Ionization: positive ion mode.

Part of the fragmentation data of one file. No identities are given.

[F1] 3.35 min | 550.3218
203.179 (100)  92.027 (85)

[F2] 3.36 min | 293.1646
293.165 (100)

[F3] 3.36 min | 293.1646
293.164 (100)  247.123 (6)

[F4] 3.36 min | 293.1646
293.165 (100)  247.123 (11)

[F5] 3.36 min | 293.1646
293.165 (100)  156.044 (8)

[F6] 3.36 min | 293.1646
293.165 (100)  293.198 (4)

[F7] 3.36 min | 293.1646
293.165 (100)

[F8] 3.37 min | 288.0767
288.077 (100)  269.583 (11)

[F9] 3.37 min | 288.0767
249.070 (100)  258.076 (93)  69.034 (68)  97.029 (68)

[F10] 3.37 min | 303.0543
303.054 (100)  183.060 (27)

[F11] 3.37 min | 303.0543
224.946 (100)  62.019 (85)  79.022 (64)  165.007 (49)  225.011 (45)
223.944 (45)  163.039 (33)  63.022 (26)  61.011 (23)  242.957 (21)
63.019 (16)  92.028 (15)

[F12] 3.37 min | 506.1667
493.135 (100)  489.140 (55)  506.167 (34)  494.138 (27)  325.092 (21)
303.054 (19)  342.062 (16)  490.143 (13)  329.140 (6)  490.176 (6)
495.138 (6)  183.060 (5)  344.059 (4)  326.096 (3)

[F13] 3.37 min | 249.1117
249.112 (100)  245.117 (24)

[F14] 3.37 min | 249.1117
187.002 (100)  188.995 (95)  92.027 (72)  185.096 (47)  249.111 (43)
79.022 (41)  188.924 (41)  133.065 (40)

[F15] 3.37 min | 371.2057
232.928 (100)  250.938 (80)  191.142 (49)  101.060 (39)

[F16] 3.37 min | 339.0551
339.055 (100)  331.081 (70)  332.084 (12)  257.043 (11)

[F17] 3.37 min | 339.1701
339.170 (100)  331.081 (97)  332.084 (16)  257.043 (16)

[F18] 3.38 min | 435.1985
435.199 (100)  92.029 (39)

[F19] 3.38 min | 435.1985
435.198 (100)  203.052 (62)

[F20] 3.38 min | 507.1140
493.135 (100)  493.099 (36)  489.140 (28)  494.138 (26)  507.114 (12)
430.224 (8)  494.102 (7)  490.143 (7)  495.140 (6)  342.062 (5)
344.059 (4)

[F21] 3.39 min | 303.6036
264.597 (100)  303.604 (87)

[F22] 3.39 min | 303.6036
62.019 (100)  223.943 (67)  225.939 (59)  64.015 (42)  224.945 (37)
57.070 (27)  264.096 (25)  165.006 (19)  234.093 (16)  63.022 (16)
225.010 (15)  71.930 (15)  249.028 (14)  79.022 (14)  242.956 (14)
241.954 (13)  291.038 (13)  225.089 (12)  90.948 (11)  243.949 (11)
151.959 (10)

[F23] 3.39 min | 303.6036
62.019 (100)  223.943 (60)  64.015 (48)  225.939 (47)  224.946 (35)
92.029 (23)  179.954 (16)  165.007 (16)  57.071 (15)  71.930 (14)
63.023 (12)  225.010 (12)  241.954 (12)  185.040 (11)  264.095 (10)
79.022 (10)  61.011 (10)  151.959 (9)  225.088 (9)  90.948 (9)
72.938 (8)  161.944 (8)

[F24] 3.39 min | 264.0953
158.953 (100)  62.019 (90)

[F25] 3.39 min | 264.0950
264.095 (100)

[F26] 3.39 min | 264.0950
62.019 (100)  92.028 (76)  57.071 (56)

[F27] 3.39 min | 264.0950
62.019 (100)  101.003 (88)  57.071 (70)  158.954 (69)  180.983 (69)

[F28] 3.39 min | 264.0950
62.019 (100)  101.003 (71)  158.953 (63)

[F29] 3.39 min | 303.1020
264.095 (100)  303.102 (88)  295.101 (15)  265.095 (6)

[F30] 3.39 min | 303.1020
224.946 (100)  62.019 (93)  165.007 (39)  223.944 (36)  57.071 (32)
63.022 (25)  225.009 (23)  225.088 (22)  234.094 (22)  79.022 (20)
185.040 (20)  264.096 (19)  242.956 (17)  291.039 (17)  249.028 (15)
183.017 (12)  61.011 (12)  63.019 (11)  71.930 (11)  219.018 (11)
241.955 (11)  98.976 (10)

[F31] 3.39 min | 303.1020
62.019 (100)  224.946 (77)  223.943 (55)  57.071 (48)  165.006 (42)
185.039 (35)  264.094 (30)  225.009 (25)  63.022 (24)  242.956 (23)
249.028 (22)  291.038 (21)  79.021 (18)  234.093 (17)  71.930 (15)
225.088 (15)  61.011 (15)  201.007 (15)  98.975 (14)  219.017 (12)
180.957 (12)

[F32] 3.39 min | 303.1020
224.946 (100)  62.019 (90)  223.944 (48)  165.007 (43)  225.009 (34)
63.023 (27)  242.957 (23)  61.011 (19)  183.017 (18)  180.956 (15)
92.025 (13)  71.930 (13)  92.031 (11)

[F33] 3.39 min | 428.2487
92.030 (100)

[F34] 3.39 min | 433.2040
433.204 (100)  92.028 (14)

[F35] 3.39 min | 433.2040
433.203 (100)  92.027 (20)

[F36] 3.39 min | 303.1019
240.987 (100)  176.008 (71)  256.959 (49)  273.962 (33)  219.972 (28)
204.000 (25)  219.010 (20)  223.943 (18)  191.977 (18)  177.006 (14)
236.975 (14)  282.014 (14)  247.005 (14)  264.970 (11)  242.983 (9)
275.958 (9)  221.005 (9)  264.095 (9)  288.077 (9)  303.102 (8)
162.973 (7)  195.948 (7)  255.962 (7)  299.962 (7)  241.990 (6)
208.980 (6)  245.026 (5)  258.955 (5)

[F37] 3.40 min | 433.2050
433.203 (100)  92.028 (32)

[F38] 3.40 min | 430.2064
430.206 (100)  429.211 (8)

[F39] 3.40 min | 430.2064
413.180 (100)  430.206 (56)  331.154 (34)  395.167 (33)

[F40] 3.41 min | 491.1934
491.193 (100)  430.206 (52)  304.082 (39)  435.162 (31)  431.208 (13)
436.164 (6)  429.211 (4)

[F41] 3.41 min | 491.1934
79.022 (100)  413.179 (10)  491.193 (4)  92.029 (4)  63.998 (3)

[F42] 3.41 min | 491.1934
79.022 (100)  413.180 (11)  491.192 (7)

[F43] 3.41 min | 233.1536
233.154 (100)

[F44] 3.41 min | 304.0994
233.154 (100)  304.099 (36)  234.157 (15)

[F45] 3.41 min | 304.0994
79.022 (100)  62.019 (71)  225.939 (53)  223.944 (50)  64.015 (39)
158.025 (16)  116.986 (14)  98.976 (14)  71.930 (12)  179.954 (11)
159.117 (10)  177.006 (9)  176.990 (9)

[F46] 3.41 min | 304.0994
225.939 (100)  62.019 (93)  64.015 (89)  223.944 (88)  79.022 (62)
195.000 (24)  243.951 (24)  71.930 (21)

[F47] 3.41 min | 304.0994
62.019 (100)  223.943 (79)  225.939 (74)  64.015 (54)  79.022 (37)
241.955 (21)  71.930 (17)

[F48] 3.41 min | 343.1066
343.107 (100)  304.099 (44)  303.102 (10)  306.119 (8)  305.099 (6)

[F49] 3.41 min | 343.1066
195.000 (100)  255.003 (95)  79.022 (85)  233.153 (82)  159.117 (76)
176.990 (76)  265.092 (46)  158.024 (34)  237.010 (29)  92.029 (28)
188.026 (27)  98.975 (23)

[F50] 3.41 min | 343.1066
79.022 (100)  159.117 (69)  195.000 (64)  265.093 (62)  176.989 (55)
255.003 (49)  158.025 (37)  233.154 (32)  226.086 (30)  92.026 (29)
237.010 (21)  247.133 (20)  187.148 (20)

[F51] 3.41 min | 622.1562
491.231 (100)  233.154 (94)  343.107 (76)  304.099 (34)  492.234 (26)
622.156 (23)  234.157 (15)  344.106 (14)  575.183 (13)  330.227 (10)
382.114 (8)  493.233 (8)  303.102 (7)  305.099 (4)
